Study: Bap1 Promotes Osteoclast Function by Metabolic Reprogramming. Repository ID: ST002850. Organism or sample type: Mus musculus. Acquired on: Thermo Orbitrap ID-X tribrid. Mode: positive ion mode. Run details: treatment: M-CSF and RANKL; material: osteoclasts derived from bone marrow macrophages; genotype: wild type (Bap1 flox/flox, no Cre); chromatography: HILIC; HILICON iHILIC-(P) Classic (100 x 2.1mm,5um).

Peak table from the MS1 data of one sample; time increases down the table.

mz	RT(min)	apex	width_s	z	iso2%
237.148	2.73	8.8e3	32	-	-
199.181	2.73	7.8e3	14	-	-
253.093	2.76	5.4e4	16	-	-
166.097	2.76	5.1e4	102	-	-
520.190	2.76	4.1e4	11	-	-
275.075	2.76	4.0e4	12	-	-
139.075	2.76	1.5e4	53	-	-
790.444	2.76	1.3e4	30	-	-
160.043	2.76	1.3e4	25	-	-
136.087	2.76	1.2e4	25	-	-
724.528	2.76	1.2e4	32	-	-
73.076	2.76	1.2e4	34	-	-
84.044	2.76	1.1e4	59	-	-
465.218	2.76	1.1e4	11	-	-
129.077	2.76	9.6e3	30	-	-
197.117	2.76	8.2e3	16	-	-
74.096	2.79	1.7e5	12	-	-
352.233	2.79	3.7e4	57	-	-
138.043	2.79	3.2e4	16	-	-
137.049	2.79	2.8e4	11	-	-
587.261	2.79	2.8e4	89	-	-
166.072	2.79	2.8e4	12	-	-
142.061	2.79	1.5e4	18	-	-
137.071	2.79	1.2e4	36	-	-
302.196	2.79	1.2e4	32	-	-
478.301	2.79	9.2e3	18	-	-
784.583	2.79	9.0e3	11	-	-
347.156	2.79	7.1e3	11	-	-
348.201	2.79	6.7e3	12	-	-
150.091	2.79	6.6e3	14	-	-
110.035	2.82	1.5e4	14	-	-
142.086	2.82	1.5e4	39	-	-
362.217	2.82	1.1e4	32	-	-
113.035	2.82	8.2e3	16	-	-
331.161	2.82	7.3e3	36	-	-
251.164	2.82	7.1e3	12	-	-
177.097	2.82	6.2e3	16	-	-
526.262	2.85	1.7e4	30	-	-
168.077	2.85	1.4e4	44	-	-
109.065	2.85	1.1e4	25	-	-
393.198	2.85	1.1e4	21	-	-
313.176	2.85	9.6e3	32	-	-
310.130	2.85	8.8e3	21	-	-
734.570	2.85	7.2e3	12	-	-
158.118	2.88	4.0e4	14	-	-
366.249	2.88	1.3e4	64	-	-
392.264	2.88	1.1e4	23	-	-
209.154	2.88	9.1e3	36	-	-
348.238	2.88	7.3e3	11	-	-
170.092	2.88	6.3e3	14	-	-
133.063	2.91	3.7e4	25	-	-
486.365	2.91	2.5e4	44	-	-
514.371	2.91	1.7e4	36	-	-
257.149	2.91	9.5e3	21	-	-
171.102	2.91	8.5e3	21	-	-
496.340	2.91	6.9e3	9	-	-
269.197	2.94	6.8e4	20	1	-
276.180	2.94	3.1e4	16	-	-
151.087	2.94	2.7e4	69	-	-
154.123	2.94	2.4e4	18	-	-
196.133	2.94	2.2e4	106	-	-
274.165	2.94	1.6e4	23	-	-
514.335	2.94	1.6e4	20	-	-
472.313	2.94	1.1e4	28	-	-
149.082	2.94	1.1e4	53	-	-
146.081	2.94	8.0e3	11	-	-
332.186	2.94	6.7e3	16	-	-
135.055	2.94	6.5e3	14	-	-
226.082	2.97	5.2e4	14	-	-
269.113	2.97	2.8e4	28	-	-
207.113	2.97	2.1e4	14	-	-
152.057	2.97	1.1e4	11	-	-
123.067	2.97	1.1e4	32	-	-
231.124	2.97	1.1e4	51	-	-
245.077	2.97	9.4e3	9	-	-
602.314	2.97	7.7e3	14	-	-
173.128	2.99	2.6e4	23	-	-
92.038	2.99	1.3e4	14	-	-
207.124	3.02	9.5e4	130	-	-
101.071	3.02	4.6e4	53	-	-
571.356	3.02	4.2e4	27	-	-
244.263	3.02	1.8e4	9	-	-
521.236	3.02	1.6e4	64	-	-
290.002	3.02	1.1e4	18	-	-
297.181	3.02	9.4e3	7	-	-
237.123	3.02	8.1e3	18	-	-
136.112	3.02	7.6e3	20	-	-
226.180	3.05	2.6e4	103	-	-
212.074	3.05	2.0e4	12	-	-
398.203	3.05	1.2e4	21	-	-
239.114	3.05	1.2e4	14	-	-
291.999	3.05	9.3e3	16	-	-
722.017	3.05	7.2e3	14	-	-
210.112	3.05	6.2e3	16	-	-
166.086	3.08	1.8e5	11	-	-
299.208	3.08	1.7e5	16	1	-
645.372	3.08	1.4e4	23	-	-
658.067	3.08	1.2e4	12	-	-
534.340	3.08	1.1e4	28	-	-
680.480	3.08	1.1e4	23	-	-
312.326	3.08	8.2e3	12	-	-
420.259	3.08	8.2e3	14	-	-
112.076	3.08	7.9e3	12	-	-
192.088	3.08	7.6e3	23	-	-
91.029	3.11	1.2e5	32	-	-
164.057	3.11	6.6e4	16	-	-
632.416	3.11	2.1e4	7	-	-
108.068	3.11	1.6e4	64	-	-
316.702	3.11	1.6e4	25	-	-
645.411	3.11	1.2e4	9	-	-
215.128	3.11	1.1e4	9	-	-
178.086	3.11	1.1e4	14	-	-
102.055	3.11	1.0e4	11	-	-
113.107	3.11	8.0e3	14	-	-
74.097	3.14	1.3e5	18	-	-
123.080	3.14	9.0e4	44	-	-
121.084	3.14	8.1e4	7	-	-
198.149	3.14	3.1e4	132	-	-
269.222	3.14	1.8e4	20	-	-
506.334	3.14	1.7e4	25	-	-
272.197	3.14	1.6e4	18	-	-
550.063	3.14	1.3e4	13	-	-
153.091	3.14	1.2e4	34	-	-
406.353	3.14	1.2e4	11	-	-
70.065	3.14	1.2e4	25	-	-
248.170	3.14	1.1e4	41	-	-
343.006	3.14	1.0e4	14	-	-
272.150	3.14	9.2e3	11	-	-
442.265	3.14	8.8e3	30	-	-
149.071	3.14	8.3e3	28	-	-
155.081	3.14	7.9e3	20	-	-
271.154	3.14	7.3e3	11	-	-
91.054	3.17	7.3e4	7	-	-
115.087	3.17	6.3e4	12	-	-
139.095	3.17	1.7e4	28	-	-
244.191	3.17	1.6e4	43	-	-
131.049	3.17	1.4e4	7	-	-
196.108	3.17	1.1e4	18	-	-
362.327	3.20	4.5e4	11	1	-
239.175	3.20	4.3e4	14	-	-
214.144	3.20	3.0e4	58	-	-
86.060	3.20	1.8e4	43	-	-
130.109	3.20	1.5e4	89	-	-
325.122	3.20	1.3e4	48	-	-
386.211	3.20	1.3e4	14	-	-
217.118	3.20	1.2e4	53	-	-
148.087	3.20	1.1e4	18	-	-
337.149	3.20	8.8e3	14	-	-
316.200	3.23	4.4e4	21	-	-
242.284	3.23	4.1e4	11	-	-
166.082	3.23	3.3e4	9	-	-
569.402	3.23	3.2e4	21	1	-
234.077	3.23	2.6e4	25	-	-
95.049	3.23	1.2e4	18	-	-
212.128	3.23	9.2e3	21	-	-
283.175	3.23	7.7e3	37	-	-
286.310	3.26	8.5e4	9	-	-
144.102	3.26	6.1e4	20	-	-
120.078	3.26	5.8e4	9	-	-
631.393	3.26	4.3e4	21	1	-
472.349	3.26	3.4e4	25	-	-
119.073	3.26	2.4e4	7	-	-
189.069	3.26	2.2e4	16	-	-
120.086	3.26	2.1e4	14	-	-
765.901	3.26	1.9e4	11	-	-
185.092	3.26	1.6e4	41	-	-
276.196	3.26	1.5e4	41	-	-
267.159	3.26	1.2e4	25	-	-
183.102	3.26	1.1e4	55	-	-
255.159	3.26	1.1e4	44	-	-
484.253	3.26	1.0e4	11	-	-
208.118	3.26	9.2e3	16	-	-
167.107	3.26	7.4e3	18	-	-
131.049	3.29	6.3e4	9	-	-
102.046	3.29	6.1e4	20	-	-
149.060	3.29	5.5e4	21	1	-
93.070	3.29	3.1e4	18	-	-
152.071	3.29	2.7e4	132	-	-
282.191	3.29	2.2e4	18	-	-
203.085	3.29	1.5e4	43	-	-
210.087	3.29	1.1e4	14	-	-
257.149	3.29	9.9e3	14	-	-
106.065	3.29	8.9e3	9	-	-
91.054	3.32	1.4e5	16	-	-
120.083	3.32	6.8e4	16	1	29
144.081	3.32	5.4e4	18	-	-
166.090	3.32	5.4e4	12	-	-
76.076	3.32	4.9e4	14	-	-
284.295	3.32	4.7e4	14	1	-
120.078	3.32	3.5e4	12	-	-
338.342	3.32	2.3e4	27	-	-
105.070	3.32	1.8e4	23	-	-
190.086	3.32	1.8e4	16	-	-
156.077	3.32	1.3e4	43	-	-
140.082	3.32	8.8e3	32	-	-
76.039	3.32	7.5e3	16	-	-
151.112	3.32	7.1e3	23	-	-
166.082	3.35	4.2e4	18	-	-
119.073	3.35	3.1e4	9	-	-
121.078	3.35	2.4e4	12	-	-
